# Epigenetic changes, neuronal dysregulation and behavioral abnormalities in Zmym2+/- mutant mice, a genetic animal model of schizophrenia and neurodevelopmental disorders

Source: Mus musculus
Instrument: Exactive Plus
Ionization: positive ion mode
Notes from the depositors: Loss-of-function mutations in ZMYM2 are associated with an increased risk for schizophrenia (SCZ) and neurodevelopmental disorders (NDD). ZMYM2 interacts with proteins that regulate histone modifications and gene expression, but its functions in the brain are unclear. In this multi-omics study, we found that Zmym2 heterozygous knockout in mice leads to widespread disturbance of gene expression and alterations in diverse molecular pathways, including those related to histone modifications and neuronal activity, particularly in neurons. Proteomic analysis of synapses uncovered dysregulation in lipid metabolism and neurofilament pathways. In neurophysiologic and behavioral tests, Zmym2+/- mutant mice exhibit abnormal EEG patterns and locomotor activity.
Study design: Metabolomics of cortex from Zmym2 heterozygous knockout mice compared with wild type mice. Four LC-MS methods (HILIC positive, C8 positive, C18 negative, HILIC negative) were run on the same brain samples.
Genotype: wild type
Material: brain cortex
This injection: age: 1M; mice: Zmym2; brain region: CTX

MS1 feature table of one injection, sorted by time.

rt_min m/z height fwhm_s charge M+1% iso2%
8.69 772.594 2.8e5 4 - - -
8.69 758.499 2.8e5 3 - - -
8.69 810.530 1.8e5 2 - - -
8.69 731.603 1.8e5 2 - - -
8.70 777.550 3.2e5 3 - - -
8.70 559.518 2.3e5 3 - - -
8.70 302.269 1.6e5 3 - - -
8.70 745.600 1.5e5 2 - - -
8.70 560.522 1.4e5 2 - - -
8.70 399.251 1.3e5 2 - - -
8.70 422.327 1.2e5 2 - - -
8.70 425.215 1.1e5 4 - - -
8.70 497.458 2.4e5 3 - - -
8.70 402.358 1.3e5 3 - - -
8.70 414.359 1.2e5 2 - - -
8.70 524.572 1.0e5 4 - - -
8.70 700.574 9.9e4 2 - - -
8.71 568.578 2.2e5 3 - - -
8.71 796.590 1.5e5 2 - - -
8.71 870.542 4.1e5 4 1 67 -
8.71 830.061 3.6e5 4 - - -
8.71 818.567 3.3e5 4 2 88 -
8.71 450.358 3.1e5 5 - - -
8.71 828.489 2.6e5 3 1 54 -
8.71 778.552 2.5e5 3 - - -
8.71 339.346 2.2e5 5 - - -
8.71 447.347 2.0e5 4 - - -
8.71 572.490 2.0e5 4 - - -
8.71 922.555 2.0e5 3 - - -
8.71 304.285 1.8e5 6 - - -
8.71 819.529 1.4e5 1 2 99 -
8.71 498.416 1.4e5 3 - - -
8.71 771.516 7.7e5 3 - - -
8.71 731.612 3.6e5 2 - - -
8.71 435.770 2.8e5 2 - - -
8.71 819.572 2.0e5 3 - - -
8.71 853.529 1.8e5 2 - - -
8.71 381.298 1.7e5 3 - - -
8.71 397.332 1.3e5 2 - - -
8.71 310.238 1.3e5 4 - - -
8.71 595.589 1.2e5 2 - - -
8.71 228.196 8.8e4 2 - - -
8.72 890.640 3.6e5 3 1 46 -
8.72 865.528 3.1e5 4 - - -
8.72 759.646 3.0e5 2 - - -
8.72 773.597 2.1e5 3 - - -
8.72 704.523 1.6e5 3 - - -
8.72 421.336 1.2e5 5 - - -
8.72 245.132 1.1e5 3 - - -
8.72 754.571 8.8e4 1 - - -
8.72 784.512 7.8e5 3 1 47 -
8.72 939.545 7.5e5 3 1 58 -
8.72 815.532 1.6e5 2 - - -
8.72 359.316 1.5e5 5 - - -
8.72 284.295 1.2e5 4 - - -
8.72 285.243 1.0e5 3 - - -
8.72 290.296 9.5e4 3 - - -
8.72 567.549 7.6e4 1 - - -
8.73 711.596 7.2e5 3 - - -
8.73 552.536 3.1e5 2 1 44 -
8.73 806.492 2.9e5 3 1 56 -
8.73 904.588 2.0e5 2 - - -
8.73 238.068 1.8e5 5 - - -
8.73 794.552 1.6e5 2 - - -
8.73 279.159 1.3e5 3 - - -
8.73 383.353 1.1e5 2 - - -
8.73 793.598 1.2e5 2 - - -
8.73 705.529 1.0e5 2 - - -
8.73 385.236 9.8e4 2 - - -
8.74 441.298 3.7e5 5 - - -
8.74 649.518 2.5e5 3 - - -
8.74 796.526 2.2e5 2 - - -
8.74 768.596 2.2e5 2 - - -
8.74 449.155 2.0e5 4 - - -
8.74 526.448 1.4e5 2 - - -
8.74 531.408 1.4e5 2 - - -
8.74 439.380 1.3e5 2 - - -
8.74 486.452 1.1e5 2 - - -
8.74 355.284 1.0e5 2 - - -
8.75 862.535 7.3e5 2 1 64 -
8.75 341.305 1.6e5 4 - - -
8.75 339.290 9.4e4 2 - - -
8.76 788.521 7.2e5 2 - - -
8.76 794.058 5.1e5 1 - - -
8.76 770.565 3.6e5 2 - - -
8.76 386.762 7.2e5 3 - - -
8.77 783.069 5.7e5 2 - - -
8.77 241.582 3.4e5 5 - - -
8.78 747.063 7.5e5 3 - - -
8.78 242.529 7.1e5 5 - - -
8.78 674.512 6.1e5 3 - - -
8.80 387.264 5.1e5 3 - - -
8.80 242.536 3.8e5 3 - - -
8.82 860.609 7.2e5 2 - - -
8.83 822.590 5.5e5 2 - - -
8.83 652.541 3.7e5 1 - - -
8.84 744.080 3.9e5 2 - - -
8.85 245.374 2.4e5 3 - - -
8.87 772.522 7.6e5 3 - - -
8.87 313.274 5.8e5 2 - - -
8.87 753.551 5.2e5 3 - - -
8.87 317.325 4.1e5 7 - - -
8.87 330.337 2.5e5 3 - - -
8.87 558.510 2.4e5 2 - - -
8.88 706.573 4.0e5 3 - - -
8.89 730.619 4.8e5 2 - - -
8.89 773.528 6.7e5 2 - - -
8.90 744.590 7.4e5 9 - - -
8.91 850.557 7.2e5 7 - - -
8.91 759.072 5.1e5 3 - - -
8.92 765.601 7.4e5 5 - - -
8.92 400.272 4.2e5 6 - - -
8.92 906.596 5.2e5 1 - - -
8.92 748.494 4.1e5 1 - - -
8.92 624.629 7.0e5 5 - - -
8.93 867.545 7.4e5 7 - - -
8.93 745.592 3.6e5 9 - - -
8.93 732.554 3.9e5 2 - - -
8.94 399.770 6.8e5 7 - - -
8.95 740.520 7.1e5 5 - - -
8.96 747.513 3.9e5 5 - - -
8.96 577.519 3.4e5 4 - - -
8.99 790.538 5.4e5 5 - - -
8.99 604.507 5.3e5 2 - - -
8.99 624.605 4.8e5 2 - - -
8.99 789.548 4.3e5 3 - - -
8.99 859.529 3.2e5 4 - - -
8.99 741.526 2.7e5 1 - - -
8.99 806.570 5.0e5 10 - - -
8.99 868.547 3.9e5 5 - - -
8.99 754.592 2.7e5 2 - - -
9.00 887.566 3.8e5 3 - - -
9.00 822.602 5.5e5 3 1 51 -
9.00 751.595 5.3e5 3 - - -
9.00 732.557 2.6e5 5 - - -
9.01 842.570 3.0e5 4 - - -
9.01 584.526 4.3e5 3 - - -
9.01 654.333 2.3e5 2 - - -
9.02 798.600 4.3e5 3 1 68 -
9.02 828.612 2.7e5 2 - - -
9.02 537.537 4.7e5 5 - - -
9.02 330.337 1.6e5 3 - - -
9.03 441.298 3.6e5 2 - - -
9.03 652.538 6.0e5 4 - - -
9.03 830.507 5.2e5 4 1 55 -
9.03 812.029 4.5e5 2 - - -
9.03 892.655 2.8e5 4 - - -
9.03 765.602 2.3e5 3 - - -
9.03 796.045 2.2e5 2 - - -
9.03 339.290 1.9e5 2 - - -
9.04 754.621 5.6e5 4 1 66 -
9.04 844.654 3.6e5 5 - - -
9.04 450.358 3.3e5 4 - - -
9.04 404.237 2.2e5 6 - - -
9.05 770.603 3.5e5 5 - - -
9.05 893.658 3.1e5 3 - - -
9.05 751.598 2.6e5 3 - - -
9.05 700.573 1.5e5 2 - - -
9.06 772.525 7.4e5 2 1 43 -
9.06 824.555 2.5e5 2 - - -
9.07 820.585 7.1e5 3 - - -
9.07 767.540 4.4e5 4 - - -
9.07 796.614 3.8e5 5 - - -
9.07 329.160 1.7e5 3 - - -
9.08 747.565 4.1e5 4 - - -
9.08 652.520 2.7e5 2 - - -
9.09 568.567 5.5e5 4 1 45 -
9.09 369.352 2.2e5 6 - - -
9.10 764.552 3.4e5 3 - - -
9.10 758.571 2.4e5 2 - - -
9.10 677.532 6.1e5 3 - - -
9.11 449.154 3.1e5 11 - - -
9.11 821.590 5.6e5 6 - - -
9.11 788.029 3.2e5 4 - - -
9.11 800.559 2.7e5 3 - - -
9.12 868.654 6.8e5 5 1 49 -
9.12 742.574 4.4e5 8 - - -
9.12 808.550 2.3e5 3 - - -
9.12 809.052 4.7e5 4 - - -
9.12 331.285 2.9e5 12 - - -
9.12 678.540 2.4e5 3 - - -
9.13 822.092 4.8e5 4 2 77 -
9.13 424.778 3.8e5 4 - - -
9.13 735.660 3.0e5 4 - - -
9.13 863.630 2.8e5 6 - - -
9.13 820.547 3.3e5 3 - - -
9.14 610.541 7.3e5 4 - - -
9.14 806.505 4.3e5 5 - - -
9.14 849.562 2.3e5 4 - - -
9.14 850.560 2.6e5 4 - - -
9.15 777.612 6.3e5 4 - - -
9.15 833.085 2.9e5 3 - - -
9.15 404.237 2.4e5 6 - - -
9.15 369.352 1.7e5 6 - - -
9.15 648.556 3.2e5 4 1 57 -
9.15 574.557 3.0e5 3 - - -
9.15 861.548 1.9e5 4 - - -
9.15 740.554 1.9e5 3 - - -
9.16 600.520 6.5e5 5 1 42 -
9.16 900.572 2.4e5 4 - - -
9.16 588.534 1.9e5 3 - - -
9.16 304.285 1.5e5 4 - - -
9.16 279.160 1.4e5 3 - - -
9.16 397.332 1.3e5 3 - - -
9.16 816.546 4.0e5 4 - - -
9.16 882.602 2.9e5 3 1 56 -
9.16 453.395 9.1e4 2 - - -
9.17 856.584 7.8e5 4 - - -
9.17 732.556 5.6e5 4 1 56 -
9.17 813.521 3.5e5 2 - - -
9.17 860.543 3.3e5 4 - - -
9.17 805.583 3.0e5 4 - - -
9.17 758.571 2.3e5 3 - - -
9.17 614.551 2.0e5 2 - - -
9.17 364.257 1.6e5 8 - - -
9.17 821.553 1.6e5 3 - - -
9.17 824.557 1.6e5 2 - - -
9.17 526.448 1.4e5 4 - - -
9.17 764.555 1.3e5 1 - - -
9.17 664.458 1.3e5 2 - - -
9.17 299.259 8.5e4 2 - - -
9.17 848.557 6.0e5 7 - - -
9.17 728.604 2.3e5 7 - - -
9.17 893.562 2.3e5 3 1 58 -
9.17 655.471 2.0e5 3 - - -
9.17 615.496 1.9e5 4 - - -
9.17 447.348 1.9e5 3 - - -
9.17 531.408 1.8e5 4 - - -
9.17 807.513 1.6e5 2 - - -
9.17 818.606 1.5e5 3 - - -
9.17 530.515 1.3e5 2 - - -
9.17 881.561 1.2e5 2 - - -
9.17 252.046 1.2e5 3 - - -
9.17 353.267 1.1e5 3 - - -
9.17 241.217 9.5e4 2 - - -
9.17 371.316 3.0e5 15 - - -
9.17 716.604 2.2e5 5 - - -
9.17 272.295 1.3e5 5 - - -
9.17 451.362 1.2e5 2 - - -
9.17 470.422 1.0e5 1 - - -
9.17 369.384 8.3e4 3 - - -
9.18 596.610 4.6e5 3 1 42 -
9.18 798.541 4.2e5 3 - - -
9.18 858.527 3.9e5 5 - - -
9.18 441.298 3.6e5 5 - - -
9.18 756.553 3.2e5 3 - - -
9.18 864.575 3.0e5 3 1 69 -
9.18 778.568 2.9e5 4 - - -
9.18 339.346 1.7e5 4 - - -
9.18 759.642 1.5e5 2 - - -
9.18 512.432 1.4e5 3 - - -
9.18 684.556 6.6e5 2 1 42 -
9.18 623.620 2.1e5 3 1 46 -
9.18 555.536 1.6e5 2 - - -
9.18 767.539 1.4e5 3 - - -
9.18 655.336 1.1e5 2 - - -
9.18 422.327 9.2e4 3 - - -
9.19 824.617 5.7e5 2 - - -
9.19 587.549 3.8e5 3 1 49 -
9.19 797.630 3.1e5 2 - - -
9.19 844.585 2.9e5 3 1 58 44
9.19 606.555 2.4e5 3 - - -
9.19 238.068 1.5e5 4 - - -
9.19 612.593 1.3e5 2 - - -
9.19 719.546 1.3e5 3 - - -
9.19 425.215 1.3e5 2 - - -
9.19 581.570 1.1e5 2 - - -
9.19 547.401 1.1e5 2 - - -
9.19 542.443 7.9e4 2 - - -
9.19 450.358 4.3e5 4 - - -
9.19 766.573 2.7e5 3 - - -
9.19 799.546 2.0e5 3 - - -
9.19 738.624 1.9e5 3 - - -
9.19 433.331 1.7e5 4 - - -
9.19 859.529 1.7e5 3 - - -
9.19 689.511 1.7e5 2 - - -
9.19 302.269 1.3e5 4 - - -
9.19 470.385 1.2e5 2 - - -
9.19 442.302 1.1e5 2 - - -
9.19 251.047 8.3e4 2 - - -
9.19 385.332 8.0e4 1 - - -
9.20 834.526 4.4e5 2 1 52 -
9.20 570.437 1.5e5 2 - - -
9.20 411.348 1.2e5 3 - - -
9.20 428.373 1.0e5 3 - - -
9.20 500.395 9.4e4 3 - - -
9.20 580.567 3.1e5 2 - - -
9.20 809.084 2.5e5 1 - - -
9.20 402.358 1.1e5 2 - - -
9.21 780.632 4.2e5 3 - - -
9.21 825.621 3.0e5 3 - - -
9.21 829.682 2.3e5 2 - - -
9.21 605.551 5.4e5 5 - - -
9.21 531.479 4.4e5 3 - - -
9.21 871.565 2.2e5 2 - - -
9.21 589.532 2.0e5 2 - - -
9.21 310.238 1.1e5 4 - - -
9.21 419.352 7.7e5 4 - - -
9.21 569.434 2.7e5 2 - - -
9.21 767.577 1.6e5 3 - - -
9.22 798.095 2.0e5 2 - - -
9.22 359.316 1.7e5 6 - - -
9.22 824.660 5.8e5 5 - - -
9.22 750.619 3.0e5 4 - - -
9.22 551.514 2.8e5 3 - - -
9.22 401.280 2.6e5 3 - - -
9.22 654.332 2.5e5 7 - - -
9.23 852.570 5.2e5 4 - - -
9.23 532.481 1.9e5 8 - - -
9.23 368.426 1.1e5 6 - - -
9.23 782.073 5.4e5 2 - - -
9.23 420.356 2.6e5 5 - - -
9.23 807.574 2.3e5 7 - - -
9.24 815.626 7.8e5 4 - - -
9.24 772.572 6.8e5 3 - - -
9.24 825.663 3.4e5 6 - - -
9.24 400.778 4.0e5 3 - - -
9.24 786.088 3.7e5 4 - - -
9.25 775.099 6.5e5 3 - - -
9.25 846.555 2.7e5 4 - - -
9.25 327.079 2.1e5 5 - - -
9.25 611.542 1.6e5 2 - - -
9.25 742.536 2.7e5 4 - - -
9.26 862.555 7.7e5 4 1 55 -
9.26 801.620 7.0e5 5 - - -
9.26 870.563 4.6e5 5 - - -
9.26 807.575 3.3e5 2 - - -
9.26 808.626 2.9e5 2 - - -
9.26 701.411 2.9e5 3 - - -
9.27 802.569 3.4e5 2 - - -
9.27 822.657 3.1e5 3 - - -
9.27 796.522 3.1e5 2 - - -
9.27 848.616 3.0e5 3 - - -
9.27 736.543 2.5e5 3 1 72 -
9.27 304.285 1.6e5 6 - - -
9.27 610.543 1.3e5 1 - - -
9.27 786.645 2.5e5 3 - - -
9.27 732.610 1.9e5 3 - - -
9.27 634.543 1.6e5 1 - - -
9.28 665.510 6.2e5 2 - - -
9.28 939.823 5.5e5 3 1 52 -
9.28 805.637 4.9e5 3 - - -
9.28 816.550 4.8e5 2 1 59 -
9.28 846.645 3.9e5 3 - - -
9.28 708.513 2.4e5 3 - - -
9.28 802.623 2.3e5 3 - - -
9.28 664.487 1.7e5 4 - - -
9.28 399.347 1.4e5 3 - - -
9.28 745.561 1.2e5 2 - - -
9.28 425.363 1.1e5 3 - - -
9.28 514.484 1.5e5 3 - - -
9.28 272.295 9.7e4 2 - - -
9.29 636.557 6.3e5 4 1 41 -
9.29 858.600 2.1e5 2 - - -
9.29 329.160 1.8e5 6 - - -
9.29 728.602 1.6e5 2 - - -
9.29 411.347 1.2e5 3 - - -
9.29 538.539 1.1e5 2 - - -
9.29 821.527 3.1e5 4 - - -
9.29 330.337 2.3e5 5 - - -
9.29 447.347 2.3e5 6 - - -
9.29 581.551 2.2e5 3 - - -
9.29 589.532 1.4e5 3 - - -
9.29 607.470 1.3e5 3 - - -
9.29 339.345 1.6e5 6 - - -
9.29 279.159 1.5e5 5 - - -
9.29 399.251 1.0e5 2 - - -
9.30 569.515 2.1e5 3 - - -
9.30 722.558 1.4e5 2 - - -
9.30 433.332 1.4e5 3 - - -
9.30 552.507 4.3e5 3 - - -
9.30 364.257 1.9e5 4 - - -
9.30 508.282 1.2e5 2 - - -
9.31 796.034 4.4e5 3 - - -
9.31 600.557 4.2e5 3 - - -
9.31 358.368 1.3e5 2 - - -
9.31 814.510 7.8e5 3 1 40 -
9.31 820.524 5.3e5 5 - - -
9.31 734.606 4.9e5 4 1 47 -
9.31 765.585 3.6e5 2 1 71 -
9.31 601.560 2.9e5 2 - - -
9.31 795.534 2.6e5 3 - - -
9.31 758.615 2.5e5 2 - - -
9.31 579.535 2.4e5 3 - - -
9.31 359.316 2.0e5 6 - - -
9.31 758.650 1.7e5 3 - - -
9.31 780.634 1.5e5 2 - - -
9.31 332.316 1.0e5 2 - - -
9.32 591.496 5.2e5 4 1 52 -
9.32 341.305 3.1e5 4 - - -
9.32 812.660 2.3e5 1 - - -
9.32 730.618 2.0e5 5 - - -
9.32 371.327 1.1e5 3 - - -
9.32 635.541 2.8e5 4 - - -
9.32 804.589 1.6e5 1 - - -
9.32 285.242 1.2e5 3 - - -
9.33 824.617 7.1e5 3 1 45 -
9.33 820.585 5.1e5 3 1 70 -
9.33 404.237 2.1e5 3 - - -
9.33 732.587 1.6e5 2 - - -
